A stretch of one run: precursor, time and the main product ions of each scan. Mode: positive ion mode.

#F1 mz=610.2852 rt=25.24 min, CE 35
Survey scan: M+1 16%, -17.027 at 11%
strong (>30%): 398.1855 449.2518 448.2463 397.1697 578.2427
medium (5-30%): 366.1992 195.0686 437.1769 369.3002 236.1858 365.2625 196.0952 368.2319 593.2947
weak (<5%): 436.1920 592.3194 435.2556 237.2552

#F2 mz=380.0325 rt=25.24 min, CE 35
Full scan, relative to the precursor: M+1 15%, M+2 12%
strong (>30%): 311.9708

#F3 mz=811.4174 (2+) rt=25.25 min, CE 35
strong (>30%): 736.7872 680.4910 737.5669
medium (5-30%): 788.5560 1165.5515 679.8757 793.6107 666.2454 722.7980 1222.5688 1066.4092 1164.4618 666.8858 1166.5673
weak (<5%): 802.1349 681.3557 995.3586 723.5852

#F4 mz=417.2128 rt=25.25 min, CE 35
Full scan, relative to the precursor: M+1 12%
strong (>30%): 399.3260 398.4482 408.4124 394.4794
medium (5-30%): 349.0824 371.1459 400.1932 381.3262 335.1155 197.1311 400.8118 240.0595 396.9040 382.1667 284.0807 335.9880 369.7300 262.9450

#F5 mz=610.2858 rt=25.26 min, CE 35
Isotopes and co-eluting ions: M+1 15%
strong (>30%): 449.2473 398.2737 397.2625 448.1857 578.2378
medium (5-30%): 195.0607 366.2533 437.2347 369.1666 436.1522 368.2430 196.0814 365.1829 592.3388 236.1624
weak (<5%): 593.2167 237.2091 435.1556

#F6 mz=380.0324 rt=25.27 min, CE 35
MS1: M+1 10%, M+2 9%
strong (>30%): 311.9468

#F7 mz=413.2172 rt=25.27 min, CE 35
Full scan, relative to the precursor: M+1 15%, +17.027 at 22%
strong (>30%): 344.9374 395.2276 343.8388 394.1773 401.6646
medium (5-30%): 375.3826 385.1174 269.0391 390.7044 396.7392 403.7716 247.8242 253.0238 339.1242 386.3591 329.0711 184.1404 215.1666

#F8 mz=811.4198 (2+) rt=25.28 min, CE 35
strong (>30%): 737.0268 680.3489
medium (5-30%): 788.5156 1165.5417 722.9369 666.2527 736.3420 793.6235 1164.4897 1066.5067 1222.5691 728.1824
weak (<5%): 1166.5947 1065.4473 667.1248 1221.5127 995.4478 801.9136

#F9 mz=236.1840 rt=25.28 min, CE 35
strong (>30%): 86.0963 87.1086
weak (<5%): 166.0920

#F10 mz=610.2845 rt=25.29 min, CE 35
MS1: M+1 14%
strong (>30%): 398.2555 449.2524 448.2630 397.2415 578.2540
medium (5-30%): 195.0834 366.2758 437.3049 368.2866 369.2800 436.2676 365.1893 236.1584 592.2890 196.1910
weak (<5%): 577.5169 593.3354 237.1498

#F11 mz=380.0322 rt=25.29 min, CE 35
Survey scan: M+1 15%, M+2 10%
strong (>30%): 311.9102

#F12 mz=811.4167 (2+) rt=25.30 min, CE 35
strong (>30%): 736.7907 680.2959 737.4746
medium (5-30%): 788.4794 680.9737 722.9741 1165.5933 666.2476 1164.7295 793.6202 1066.4777 1166.5677 1222.4972 1065.5129
weak (<5%): 728.4988 995.4897 666.8638 794.5262

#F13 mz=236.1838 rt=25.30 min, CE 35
strong (>30%): 86.0653 87.0822

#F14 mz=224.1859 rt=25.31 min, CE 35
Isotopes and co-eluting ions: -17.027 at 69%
strong (>30%): 207.0739
medium (5-30%): 183.0211 208.1035
weak (<5%): 210.0600

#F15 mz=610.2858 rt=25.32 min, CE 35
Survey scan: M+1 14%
strong (>30%): 449.3095 398.2567 448.1924 397.2673 578.3215
medium (5-30%): 195.2104 366.2335 437.2770 369.2040 436.1686 368.1636 196.2191 365.2245 236.2384 592.3690 237.1341
weak (<5%): 435.2072 367.1365

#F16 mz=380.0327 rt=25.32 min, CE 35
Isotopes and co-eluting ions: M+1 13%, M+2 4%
strong (>30%): 311.9355

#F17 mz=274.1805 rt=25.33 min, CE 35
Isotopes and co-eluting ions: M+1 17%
strong (>30%): 246.1389
medium (5-30%): 187.1929 256.2095
weak (<5%): 204.1463 232.1291

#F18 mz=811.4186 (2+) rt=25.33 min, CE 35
strong (>30%): 736.7946 680.1967
medium (5-30%): 737.5471 788.3367 680.9280 1165.5226 722.7537 666.2122 793.6439 1164.5558 1066.4622 1222.5750 789.0860 1166.5540
weak (<5%): 666.8412 728.0487 1065.4076 723.5359

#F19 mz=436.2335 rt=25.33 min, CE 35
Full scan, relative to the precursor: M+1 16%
strong (>30%): 274.2048 273.2600 204.1938
medium (5-30%): 418.2848 186.1750 233.0493 390.2784 185.1089 246.1856 196.1504
weak (<5%): 344.1490 335.3977 396.7630 408.2680 421.1421 224.0241 370.1753 254.2862

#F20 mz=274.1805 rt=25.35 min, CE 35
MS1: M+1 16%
strong (>30%): 246.2062
medium (5-30%): 256.1689
weak (<5%): 204.1996 215.0305 232.2084

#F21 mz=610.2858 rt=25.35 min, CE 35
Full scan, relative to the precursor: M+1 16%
strong (>30%): 398.2316 449.2335 397.2311 448.1968 578.1970
medium (5-30%): 195.0952 366.2886 436.3735 369.3167 437.2495 365.3367 236.0421 593.3073 592.4001
weak (<5%): 196.1910 435.3811 237.2108 349.2656

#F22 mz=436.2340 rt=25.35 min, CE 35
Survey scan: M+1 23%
strong (>30%): 274.1361 273.1461 204.2145
medium (5-30%): 418.1397 185.0564 233.1944 408.2775 428.4983 317.3420 346.0511
weak (<5%): 355.0158 394.4564 335.0807 159.0504 195.1569 310.0370 371.3816 376.2821

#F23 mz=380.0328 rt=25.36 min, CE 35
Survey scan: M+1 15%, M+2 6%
strong (>30%): 311.9571

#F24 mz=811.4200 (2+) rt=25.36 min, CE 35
strong (>30%): 736.7330 680.2093 737.4611
medium (5-30%): 788.5505 1165.5306 680.9930 666.2591 722.7925 794.0390 1222.5275 1066.4680 1164.5647 1166.5461
weak (<5%): 666.9579 1221.5312 728.2930 1065.3865 793.3005

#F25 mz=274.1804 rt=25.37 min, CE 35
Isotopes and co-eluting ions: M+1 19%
strong (>30%): 246.1501
medium (5-30%): 187.1617 256.1434

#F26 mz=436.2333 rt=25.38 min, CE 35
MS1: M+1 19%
strong (>30%): 274.1816 204.1580
medium (5-30%): 418.1991 185.0840 273.1493 186.2295 390.2660 232.8102 408.2016 194.9516 215.1318 400.3033 268.2453 257.0258
weak (<5%): 246.2216 335.3762 140.9945 256.2638

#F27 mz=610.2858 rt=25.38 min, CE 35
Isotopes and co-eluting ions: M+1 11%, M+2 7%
strong (>30%): 449.2041 398.2385 397.2254 448.1697 578.3519
medium (5-30%): 366.1842 195.0419 437.2405 196.0496 369.2709 368.1838 592.2398 436.2410
weak (<5%): 236.1395 365.1819 337.2941 174.1289 577.6894

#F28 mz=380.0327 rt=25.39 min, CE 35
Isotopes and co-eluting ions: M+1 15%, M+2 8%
strong (>30%): 311.9062

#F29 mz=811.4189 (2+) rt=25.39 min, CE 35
strong (>30%): 736.7708 680.2479 737.4854
medium (5-30%): 788.5557 680.9698 1165.5607 666.4231 722.8577 793.5956 1164.5930 1222.5314 1166.4976 728.1105 1066.4548 1065.5808
weak (<5%): 802.1059 723.5053 995.4377

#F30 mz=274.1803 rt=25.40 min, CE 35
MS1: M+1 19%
strong (>30%): 246.1556
medium (5-30%): 187.2309 256.2359
weak (<5%): 232.2258

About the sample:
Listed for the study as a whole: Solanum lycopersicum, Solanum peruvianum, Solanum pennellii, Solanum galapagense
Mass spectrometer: LTQ-FT (Thermo Fisher Scientific)
Sample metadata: organism: Solanum habrochaites; tissue: fruit; cultivar: LA1777
Study: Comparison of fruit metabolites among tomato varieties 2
